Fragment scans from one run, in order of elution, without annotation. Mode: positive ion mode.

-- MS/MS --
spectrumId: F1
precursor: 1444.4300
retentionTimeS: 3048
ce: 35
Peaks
1413.324	100.0
1276.138	56.3
1412.150	54.8
1416.685	20.7
1078.242	19.1
1405.269	15.3
885.328	15.1
1360.906	14.9
1366.870	9.2
1071.844	7.7

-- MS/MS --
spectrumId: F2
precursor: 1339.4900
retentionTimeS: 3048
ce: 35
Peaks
1218.084	100.0
1044.263	93.4
1311.013	64.5
1194.571	59.9
1322.964	47.2
1051.466	29.8
1311.763	27.9
1304.259	26.5
1202.822	21.4
1174.982	17.3
687.938	13.3
791.574	12.2
1240.119	8.2

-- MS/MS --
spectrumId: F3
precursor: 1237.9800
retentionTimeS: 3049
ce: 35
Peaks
1089.035	100.0
1116.715	83.8
603.513	29.5
1125.904	27.0
1103.038	23.8
1220.191	20.3
883.931	19.9
1067.372	19.8
1004.051	16.6
599.397	16.3
921.202	14.4
1176.166	12.0
777.878	10.0
1189.520	9.3

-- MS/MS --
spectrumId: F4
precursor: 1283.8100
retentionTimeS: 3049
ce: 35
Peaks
1027.546	100.0
1136.840	58.3
1266.483	49.2
1107.138	37.9
1247.706	37.1
1176.258	34.8
1004.655	32.8
1118.832	32.8
850.557	22.0
865.317	21.1
768.207	19.5
1241.764	16.9
986.287	11.2
525.058	9.7

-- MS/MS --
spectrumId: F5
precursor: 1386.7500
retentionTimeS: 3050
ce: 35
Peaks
1355.729	100.0
1368.534	54.9
1331.876	40.7
988.497	36.2
1145.390	25.2
1367.740	25.0
1365.630	20.7
1358.677	18.4
810.748	17.1
1021.267	16.7
1254.649	15.3
552.208	13.8
1325.079	12.2
1357.565	10.5

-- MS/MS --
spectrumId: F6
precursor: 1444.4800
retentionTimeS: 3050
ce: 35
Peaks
599.482	100.0
1337.397	92.6
666.268	66.8
1097.733	40.0
947.295	38.1
898.732	37.1

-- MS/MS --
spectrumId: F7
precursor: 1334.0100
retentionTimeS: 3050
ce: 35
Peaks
1220.460	100.0
1149.792	76.4
979.835	57.6
850.396	52.2
1147.608	40.6
981.546	21.4
520.584	19.9
945.540	18.2

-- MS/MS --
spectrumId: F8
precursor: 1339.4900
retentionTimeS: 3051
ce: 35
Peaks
1111.725	100.0
1274.863	48.9
786.180	45.5
1310.990	38.9
867.378	37.6
1059.528	31.5
852.292	31.4
1309.415	27.8
1145.735	25.8
518.780	24.9
1323.174	11.4

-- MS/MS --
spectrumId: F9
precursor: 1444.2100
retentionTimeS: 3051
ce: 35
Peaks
1129.493	100.0
1360.143	78.8
925.747	67.8
1361.585	63.7
993.354	41.8
1227.408	37.3
1365.617	28.6

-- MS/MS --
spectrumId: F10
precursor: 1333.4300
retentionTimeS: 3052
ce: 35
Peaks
1310.517	100.0
1283.667	67.0
829.764	56.2
1302.425	54.2
1033.460	52.2
427.282	49.5
1311.405	44.4
622.290	37.5
1079.567	37.0
1298.722	34.8
1315.428	21.7
1249.895	20.8
778.757	19.4
980.720	9.7

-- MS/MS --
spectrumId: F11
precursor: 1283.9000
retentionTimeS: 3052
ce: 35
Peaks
874.302	100.0
646.667	64.3
1208.919	63.0
559.381	62.0
1267.955	61.1
1109.814	57.7
860.671	54.6
1207.164	50.1
1266.037	49.3
755.041	46.6
1237.393	40.4
424.503	35.9
1021.627	35.3
1199.535	35.0

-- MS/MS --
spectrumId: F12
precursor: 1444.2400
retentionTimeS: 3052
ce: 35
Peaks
1188.688	100.0
1139.855	97.1
598.297	83.4
1382.528	78.5
1379.742	64.1
1415.710	58.5
463.247	32.1
999.244	31.2
1330.366	25.9
952.953	25.8
946.652	23.5
1230.418	20.6

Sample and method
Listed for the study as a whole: food metagenome, blank sample
MS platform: LTQ-FT (Thermo Fisher Scientific)
This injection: organism: food metagenome; food: Bread
Study: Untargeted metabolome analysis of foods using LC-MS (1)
